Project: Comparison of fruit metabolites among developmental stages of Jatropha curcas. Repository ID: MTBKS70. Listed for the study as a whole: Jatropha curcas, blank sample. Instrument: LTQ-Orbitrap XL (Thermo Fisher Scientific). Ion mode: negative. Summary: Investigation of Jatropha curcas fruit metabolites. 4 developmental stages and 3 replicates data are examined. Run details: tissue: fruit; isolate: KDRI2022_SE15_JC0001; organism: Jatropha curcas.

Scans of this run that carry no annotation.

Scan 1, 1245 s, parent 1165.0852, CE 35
1102.776,100
1103.833,54
948.739,53
1147.377,51
949.929,46
931.695,35
887.020,28
1121.785,28
933.057,24
1146.397,21
1076.959,19
1043.083,13
542.862,13
1145.467,13

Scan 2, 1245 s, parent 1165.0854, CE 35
948.966,100
1146.951,70
1102.765,60
442.912,46
930.702,45
1121.133,44
1142.951,42
1076.997,37
517.262,37
1128.382,30
1071.042,26
1012.897,24
1059.174,24
664.069,20

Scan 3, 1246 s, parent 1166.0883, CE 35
1102.648,100
948.835,87
1146.571,41
949.827,40
930.784,26
1145.240,25
1005.721,21
1070.572,20
950.542,20
1147.404,19
1128.643,17
1120.613,13
951.768,12
877.141,12

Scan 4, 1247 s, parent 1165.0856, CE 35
1102.722,100
951.085,66
948.564,52
1011.399,42
1038.232,42
710.121,40
1121.066,35
1026.602,33
365.275,28
982.350,27
1058.280,22
1096.796,22
1120.047,21
916.026,19

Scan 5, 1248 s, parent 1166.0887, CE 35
1102.616,100
948.652,77
1146.584,44
1103.691,30
1128.536,26
949.616,26
1120.657,22
930.488,21
1145.587,21
950.381,13
1084.712,10
1040.995,8
912.978,8
1117.028,6

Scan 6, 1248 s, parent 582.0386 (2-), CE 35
496.718,100
448.237,96
550.733,62
505.857,49
563.787,39
542.116,32
507.089,29
465.160,26
263.295,24
886.051,18
419.919,16
446.695,16
560.082,16
537.862,16

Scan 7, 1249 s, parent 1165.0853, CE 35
1090.259,100
1146.722,99
975.463,87
1102.111,59
807.543,45
949.242,45
1052.678,38
1143.179,32
1076.806,30
1103.017,30
1090.927,28
1142.514,25
877.005,25
876.058,25

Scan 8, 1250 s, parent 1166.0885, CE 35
1102.553,100
948.855,58
1006.226,26
1005.626,24
949.815,24
1146.990,23
1103.867,21
394.827,20
875.967,17
1129.874,13
1128.675,11
825.686,8
930.376,8
707.191,8

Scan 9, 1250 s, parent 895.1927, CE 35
447.002,100
327.115,36
357.085,12
299.212,3
297.096,3
369.154,2
393.142,2
285.172,2
284.049,2

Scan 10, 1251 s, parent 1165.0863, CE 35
1102.657,100
948.745,77
1146.879,63
1120.740,30
930.581,25
445.304,23
951.047,22
1145.766,16
1011.070,14
1058.952,14
857.218,14
1068.392,12
1024.615,10
1012.018,9

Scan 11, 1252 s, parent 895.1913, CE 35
447.055,100
327.127,35
357.066,14
297.100,3
299.231,3
369.242,2
285.205,2
284.076,1

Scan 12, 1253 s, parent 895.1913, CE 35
447.034,100
327.080,33
357.098,12
299.174,3
297.154,2
369.104,2
448.063,2
285.129,1
393.162,1

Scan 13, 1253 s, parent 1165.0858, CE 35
1102.982,100
948.841,71
1070.809,46
1120.887,45
930.381,43
930.999,42
1146.992,41
1002.514,41
949.736,30
1049.253,27
1025.047,25
1058.922,21
1036.920,20
1110.415,18

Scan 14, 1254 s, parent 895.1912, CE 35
447.024,100
327.042,37
357.102,14
299.196,3
297.070,3
285.091,2
369.070,2
393.152,2
284.131,1

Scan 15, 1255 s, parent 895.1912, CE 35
447.037,100
327.051,31
357.149,13
448.008,3
297.145,3
299.060,2
369.074,2
285.221,1
393.090,1
284.055,1
328.130,1

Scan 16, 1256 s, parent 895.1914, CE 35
447.019,100
327.034,33
448.067,32
357.068,12
328.158,10
299.024,4
358.175,3
297.006,2
393.060,2
298.082,2
284.151,2
369.100,2

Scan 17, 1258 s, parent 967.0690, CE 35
934.852,100
948.794,41
300.953,40
635.239,8
933.901,8
904.914,6
633.025,5
916.975,4
876.924,3
303.027,3
930.961,3
289.220,2
300.038,2
301.797,2

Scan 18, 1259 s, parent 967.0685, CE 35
934.865,100
301.109,56
948.777,26
934.040,25
904.755,10
635.070,6
303.056,6
302.170,6
922.813,4
601.046,4
633.143,4
446.242,4
916.289,4
907.058,4

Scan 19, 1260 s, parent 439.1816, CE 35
393.134,100

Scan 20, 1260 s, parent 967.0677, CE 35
934.950,100
301.033,69
948.654,33
933.991,23
302.175,8
904.667,7
446.872,6
633.046,4
635.254,4
407.306,4
922.979,3
303.058,3
906.946,3
916.947,3

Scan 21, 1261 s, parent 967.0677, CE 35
300.933,100
934.897,68
948.842,30
949.834,28
935.919,21
301.956,17
934.288,14
905.219,7
614.808,7
922.911,5
632.763,4
602.039,4
902.945,4
302.957,4

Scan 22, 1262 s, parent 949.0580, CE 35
930.709,100
912.800,62
903.015,9
299.101,8
600.991,3
868.862,3
884.826,3
894.791,2
316.845,1
745.099,1
272.950,1
902.328,1
301.073,1
760.938,1

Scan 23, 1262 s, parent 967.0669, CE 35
934.945,100
300.987,92
948.933,28
934.024,22
302.089,8
904.943,8
601.056,8
877.010,8
289.039,6
614.718,6
602.829,5
902.660,4
628.959,4
930.721,4

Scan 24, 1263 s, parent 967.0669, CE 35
934.785,100
301.013,98
935.927,36
949.840,21
948.862,18
302.061,15
904.898,10
601.028,9
905.983,7
633.114,6
289.044,6
614.888,5
628.852,5
886.959,5

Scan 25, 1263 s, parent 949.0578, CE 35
930.764,100
912.767,72
902.917,11
299.011,7
884.995,6
317.085,3
601.145,2
887.141,2
894.804,1
744.982,1
858.671,1
286.992,1
271.108,1
762.866,1

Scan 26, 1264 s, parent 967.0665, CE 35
935.019,100
301.059,93
934.065,68
948.660,20
302.038,6
633.060,6
628.978,6
447.008,5
446.104,5
615.117,4
614.227,4
463.061,4
904.718,4
601.172,3

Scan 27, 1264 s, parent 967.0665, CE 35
934.841,100
301.004,96
935.861,23
302.066,20
948.889,16
949.836,15
933.990,9
614.941,8
664.885,6
559.163,5
922.919,5
628.822,5
905.024,5
614.081,4

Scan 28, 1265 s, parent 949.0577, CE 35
930.866,100
912.795,69
930.229,10
902.950,8
299.035,7
884.818,7
894.750,4
601.087,3
317.061,2
886.963,2
273.041,2
595.270,1
877.147,1
271.044,1

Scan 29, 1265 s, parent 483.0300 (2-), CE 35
447.027,100
473.962,4
464.936,3
451.006,3
439.258,1

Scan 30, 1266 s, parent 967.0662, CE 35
934.987,100
300.999,48
934.006,47
948.684,10
302.170,6
933.048,6
904.845,5
446.071,3
877.053,3
445.018,3
632.989,3
462.960,3
614.028,3
600.946,3

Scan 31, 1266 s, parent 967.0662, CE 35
934.829,100
301.042,40
935.864,24
949.859,9
302.069,8
948.792,7
303.146,2
445.105,2
905.911,2
299.889,2
446.116,2
433.114,2
298.984,2
932.984,2

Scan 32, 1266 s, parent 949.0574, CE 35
930.737,100
912.743,71
902.902,9
299.105,8
884.858,4
300.996,2
868.968,2
876.929,2
894.760,1
886.913,1
904.799,1

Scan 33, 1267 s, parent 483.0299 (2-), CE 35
446.989,100
465.019,6
452.037,3
451.011,3
473.920,2
169.080,1
298.156,1
439.199,1
422.937,1

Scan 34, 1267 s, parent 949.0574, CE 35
931.781,100
913.926,62
931.037,16
913.137,13
903.861,9
299.009,6
885.934,5
895.828,4
300.108,3
869.967,2
602.107,2
271.088,2
600.965,2
301.153,2

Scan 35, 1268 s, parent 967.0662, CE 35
934.899,100
934.142,31
300.971,23
948.729,11
302.105,7
615.021,4
463.112,3
462.216,3
614.059,3
904.848,3
898.660,2
613.002,2
932.877,2
373.950,2

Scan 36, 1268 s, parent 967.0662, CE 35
934.891,100
935.935,31
301.103,23
934.231,18
948.848,7
949.789,7
302.148,6
614.921,5
303.032,4
446.110,3
906.064,3
444.994,3
932.902,2
462.913,2

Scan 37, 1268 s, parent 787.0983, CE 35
616.951,100
635.065,18
465.155,7
573.234,4
403.116,3
447.099,3

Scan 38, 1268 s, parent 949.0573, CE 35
930.905,100
912.839,81
930.285,19
298.987,11
912.200,10
902.771,9
885.000,5
601.044,5
894.617,3
300.982,2
316.997,2
431.090,2
868.920,1
887.004,1

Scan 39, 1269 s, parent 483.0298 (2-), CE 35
447.133,100
465.072,9
451.083,7
439.099,5
473.993,4
298.087,3
297.170,3
451.931,2
256.085,2
168.972,2
169.987,2
171.086,1
271.118,1
255.213,1

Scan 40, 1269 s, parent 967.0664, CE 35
935.033,100
934.350,49
301.105,28
948.816,18
933.280,9
302.204,5
614.931,5
302.962,3
463.036,3
632.768,3
613.348,3
446.158,3
614.295,2
600.865,2

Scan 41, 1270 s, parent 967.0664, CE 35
934.799,100
935.903,22
301.080,15
949.850,9
302.085,6
948.787,5
613.971,4
615.086,4
932.912,4
445.117,3
303.140,2
905.989,2
462.248,2
635.872,1

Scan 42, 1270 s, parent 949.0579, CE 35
930.747,100
912.828,65
902.878,9
299.003,8
884.814,4
894.874,3
600.920,3
287.031,2
868.862,2
271.082,2
931.438,1
301.140,1

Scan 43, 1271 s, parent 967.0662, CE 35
934.798,100
948.939,16
301.063,15
445.133,3
303.064,2
600.870,2
948.309,2
571.299,2
615.011,2
781.189,2
904.860,2
459.059,2
899.051,2
886.808,2

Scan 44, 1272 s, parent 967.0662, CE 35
934.824,100
935.913,22
948.964,17
301.002,15
949.894,15
302.174,8
905.999,5
614.849,4
917.071,3
906.806,3
633.179,2
447.044,2
348.919,2
887.884,2

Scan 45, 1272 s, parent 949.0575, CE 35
930.737,100
912.889,62
299.082,8
912.279,8
903.083,7
884.819,7
894.797,3
902.477,2
920.920,2
887.007,2
316.918,2
868.742,1
271.102,1
876.958,1

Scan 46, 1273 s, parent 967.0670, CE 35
934.979,100
948.828,32
933.929,20
300.932,14
302.025,7
904.953,7
444.891,5
462.463,5
765.216,4
615.079,4
916.898,3
465.222,3
570.087,3
932.577,2

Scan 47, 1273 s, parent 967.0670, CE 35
934.780,100
949.786,42
935.931,26
948.757,23
301.073,16
905.402,16
303.059,7
922.996,7
302.057,6
931.887,4
906.190,4
888.101,3
633.750,3
933.662,3

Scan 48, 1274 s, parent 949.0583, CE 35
930.785,100
912.760,63
902.927,9
299.091,6
884.787,4
271.049,2
601.069,2
894.929,2
300.982,1
272.927,1
868.769,1
461.081,1
762.954,1

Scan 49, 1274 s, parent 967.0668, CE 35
934.968,100
948.829,33
905.097,14
301.179,12
462.880,6
575.199,5
303.204,5
764.082,5
923.353,5
916.956,4
558.922,4
635.053,4
444.197,4
887.098,3

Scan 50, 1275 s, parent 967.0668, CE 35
934.860,100
948.809,55
935.855,30
949.750,29
301.123,24
904.713,23
905.814,22
934.107,17
922.999,16
302.038,14
635.750,8
602.180,7
888.016,7
930.522,5

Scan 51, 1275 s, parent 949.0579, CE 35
930.698,100
912.828,62
902.900,10
299.153,8
884.938,3
876.989,2
601.019,2
904.906,2
317.102,1

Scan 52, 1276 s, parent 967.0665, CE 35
934.891,100
948.880,75
300.937,25
905.100,15
934.000,11
922.913,9
796.864,8
881.191,7
462.954,5
614.094,5
514.986,5
433.128,4
933.106,4
938.890,4

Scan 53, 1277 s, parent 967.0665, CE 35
949.796,100
934.923,90
948.834,54
300.775,31
931.605,26
905.613,21
887.869,12
935.789,10
734.385,9
923.801,9
889.661,7
569.218,7
461.133,7
798.887,7

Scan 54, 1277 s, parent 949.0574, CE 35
930.721,100
912.785,66
298.979,11
902.952,8
912.178,6
884.825,5
317.113,3
271.032,3
894.953,2
301.035,2
920.670,2
600.950,2
273.147,2
594.820,2

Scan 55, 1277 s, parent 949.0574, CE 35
931.841,100
913.893,82
931.185,30
903.917,14
912.991,10
299.011,9
885.761,5
300.032,3
602.044,2
317.075,2
895.904,2
271.114,2
870.019,2
272.933,1

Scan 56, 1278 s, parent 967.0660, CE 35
934.955,100
948.819,79
904.912,35
301.155,23
922.971,21
933.755,14
877.006,14
614.948,10
633.149,8
894.998,8
847.240,8
617.000,8
886.875,7
949.718,6

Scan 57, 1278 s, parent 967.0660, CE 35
949.820,100
934.848,87
949.008,45
935.907,39
905.793,26
903.852,15
887.820,15
738.035,13
301.077,12
445.160,9
922.971,9
932.209,9
556.966,9
907.235,7

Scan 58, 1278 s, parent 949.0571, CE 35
930.799,100
912.895,53
299.002,9
912.281,9
902.904,7
884.807,3
271.067,2
894.753,2
868.847,2
920.800,1
316.963,1
601.215,1

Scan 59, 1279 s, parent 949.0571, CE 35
931.790,100
913.824,62
913.123,16
930.939,16
903.826,7
299.068,6
885.903,4
300.029,3
895.818,3
602.026,1
885.269,1

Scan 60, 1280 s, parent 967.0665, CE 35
935.028,100
948.877,91
301.002,37
904.332,35
559.285,28
916.854,23
922.910,19
302.057,17
460.700,13
487.215,12
435.182,12
615.007,10
299.779,10
905.113,7

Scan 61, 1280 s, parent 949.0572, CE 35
930.760,100
912.718,69
299.020,11
902.840,8
601.045,3
884.926,3
270.981,2
272.886,1
877.099,1
431.095,1
868.852,1
595.110,1
931.446,1
842.920,1

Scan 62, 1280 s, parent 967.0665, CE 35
949.788,100
948.769,72
934.798,46
906.011,38
935.891,21
301.138,16
931.805,15
923.891,10
905.290,7
904.457,7
361.175,6
605.099,6
495.188,6
878.005,6

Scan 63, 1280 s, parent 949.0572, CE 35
931.943,100
913.900,71
931.124,27
913.130,19
298.967,7
903.969,7
885.831,4
300.069,4
903.295,4
895.883,3
869.952,2
887.967,2
271.092,2
602.112,1

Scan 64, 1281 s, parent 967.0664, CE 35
948.531,100
934.908,76
949.148,26
301.107,19
905.175,18
302.736,13
904.414,13
302.023,12
935.867,9
922.727,8
691.457,8
784.957,8
932.985,7
461.008,7

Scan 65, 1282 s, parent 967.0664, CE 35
949.685,100
948.860,47
934.925,35
905.867,22
301.071,15
904.753,12
882.536,11
935.802,11
780.765,9
635.044,8
859.286,8
924.026,7
877.192,6
285.013,6

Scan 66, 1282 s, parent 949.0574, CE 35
930.831,100
912.829,79
299.059,9
902.924,8
930.142,5
601.002,4
884.873,4
316.934,2
894.840,2
868.871,2
301.045,2
271.042,1

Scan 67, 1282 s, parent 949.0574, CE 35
931.866,100
913.840,80
931.246,60
913.049,21
299.034,9
904.091,8
885.966,7
903.253,4
300.105,4
270.987,3
869.896,2
895.413,2
601.014,2
887.778,2

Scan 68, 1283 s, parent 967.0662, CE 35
948.781,100
904.959,30
934.981,30
887.058,10
633.125,8
920.981,6
447.225,6
927.398,5
513.176,5
752.930,4
876.009,3
301.292,3
355.269,3
765.994,3

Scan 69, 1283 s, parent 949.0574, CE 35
930.759,100
912.843,60
298.980,8
902.823,6
885.016,4
600.857,3
894.884,2
920.928,2
316.971,1
273.040,1
868.864,1
271.081,1
886.909,1
301.092,1

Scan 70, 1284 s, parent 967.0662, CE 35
949.879,100
948.879,80
934.966,26
905.992,21
887.091,11
318.088,9
936.015,9
924.003,9
931.810,8
633.248,8
301.879,6
488.512,6
661.205,5
853.796,5

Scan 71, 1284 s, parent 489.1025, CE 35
325.060,100
343.048,66
169.034,52
337.006,28
163.079,12
319.093,11
173.031,10
193.125,4
289.161,3
307.087,3
471.145,2
155.129,2
191.085,2
245.151,1

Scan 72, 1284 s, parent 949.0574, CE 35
931.765,100
913.888,73
930.965,29
912.899,15
903.909,8
299.107,7
300.063,3
885.918,3
869.928,3
895.572,3
601.073,2
317.010,2
887.913,2
902.746,1

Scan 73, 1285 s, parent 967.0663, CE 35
949.007,100
948.317,99
934.849,54
444.910,21
923.093,21
904.849,20
933.755,18
779.362,17
795.535,16
816.418,16
933.094,15
863.236,15
833.811,15
300.951,13

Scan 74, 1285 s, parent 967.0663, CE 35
949.711,100
948.810,68
934.967,19
905.838,15
888.082,15
923.182,8
489.200,8
923.799,8
931.362,7
704.529,6
481.104,5
933.072,5
935.717,5
913.700,5

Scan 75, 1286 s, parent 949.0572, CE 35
930.857,100
912.785,73
298.986,11
930.237,11
902.871,9
884.935,4
601.118,3
316.842,2
868.933,2
894.957,2
594.890,2
271.027,1
301.062,1
286.992,1

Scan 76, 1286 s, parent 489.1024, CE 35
325.142,100
343.030,73
169.034,51
337.007,27
319.128,12
163.043,12
173.083,11
192.980,4
289.128,3
307.132,3
470.881,2
155.052,2
245.191,2
191.160,1

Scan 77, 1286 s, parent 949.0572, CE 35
931.769,100
913.847,71
930.908,29
912.993,26
299.047,8
903.818,7
885.828,4
300.058,4
602.064,2
895.930,2
301.033,2
271.023,2
888.054,2
317.050,1

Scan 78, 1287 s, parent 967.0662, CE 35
948.708,100
934.878,26
904.360,9
597.001,9
650.849,7
303.154,7
780.799,5
922.971,5
945.266,5
751.163,5
887.438,4
461.414,3
876.576,3
735.044,3

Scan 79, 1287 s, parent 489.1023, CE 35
325.035,100
343.027,68
169.022,54
337.009,29
319.050,12
163.080,12
173.016,10
193.064,4
470.949,2
289.012,2
307.145,2
155.097,2
245.076,1
191.150,1

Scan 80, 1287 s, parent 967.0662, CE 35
949.788,100
948.738,68
905.652,20
906.287,14
460.276,12
935.086,11
923.313,9
695.073,9
828.937,8
935.954,8
932.049,7
917.258,6
621.672,6
299.923,6

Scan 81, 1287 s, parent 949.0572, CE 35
930.729,100
912.716,75
902.803,9
299.074,8
884.858,5
601.146,3
886.915,2
270.918,2
316.959,2
894.767,2
868.822,2
301.114,1

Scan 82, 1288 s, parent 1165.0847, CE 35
1076.803,100
931.064,85
995.004,82
1102.812,79
955.110,78
1012.863,78
1006.873,78
881.230,72
1059.156,71
932.890,70
1146.890,63
948.387,44

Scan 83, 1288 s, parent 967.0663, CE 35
948.843,100
934.966,59
948.243,32
904.871,15
569.980,9
645.996,9
640.050,9
876.854,8
922.846,7
922.008,6
952.424,6
648.296,6
302.136,6
407.133,5

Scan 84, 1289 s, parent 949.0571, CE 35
930.760,100
912.796,77
299.094,9
902.896,7
884.963,4
601.058,2
301.054,2
894.884,2
886.749,2
316.909,1
876.939,1
744.888,1
762.914,1

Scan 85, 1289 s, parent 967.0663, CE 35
949.784,100
948.973,53
665.131,14
353.309,13
935.628,12
301.259,10
613.528,10
615.296,9
822.952,8
905.694,8
924.023,8
825.941,7
886.811,6
934.969,6

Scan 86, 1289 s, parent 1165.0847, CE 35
1120.716,100
1060.375,59
1102.602,57
659.181,50
930.770,49
1132.425,47
1008.526,45
1089.155,42
1147.346,31
739.104,31
1146.393,29
876.599,27
1104.623,23
932.933,21

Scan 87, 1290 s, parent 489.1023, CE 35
325.077,100
343.062,69
169.037,52
337.099,29
163.100,14
319.175,11
173.147,11
193.054,4
289.072,3
307.049,2
155.037,2
470.930,2
191.071,2
245.148,1

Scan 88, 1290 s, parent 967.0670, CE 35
948.830,100
904.647,32
934.929,16
930.999,8
886.951,7
301.105,7
877.053,6
405.016,6
596.384,6
922.654,5
779.209,5
847.383,5
937.229,4
753.100,4

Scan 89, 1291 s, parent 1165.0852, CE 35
696.106,100
1076.644,92
1088.612,70
575.295,69
741.520,53
1121.024,37
1147.249,34
729.011,32
988.858,32
984.726,32
1128.490,26

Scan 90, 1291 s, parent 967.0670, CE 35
949.402,100
950.149,19
905.686,15
823.039,12
935.946,11
934.816,9
890.312,7
301.231,7
830.101,6
757.525,6
743.509,5
651.080,5
781.335,5
923.283,5

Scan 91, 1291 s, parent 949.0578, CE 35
930.816,100
912.841,70
299.079,9
902.909,7
884.885,4
600.939,3
894.784,3
271.057,2
317.069,2
745.046,1
762.873,1
595.032,1
887.010,1
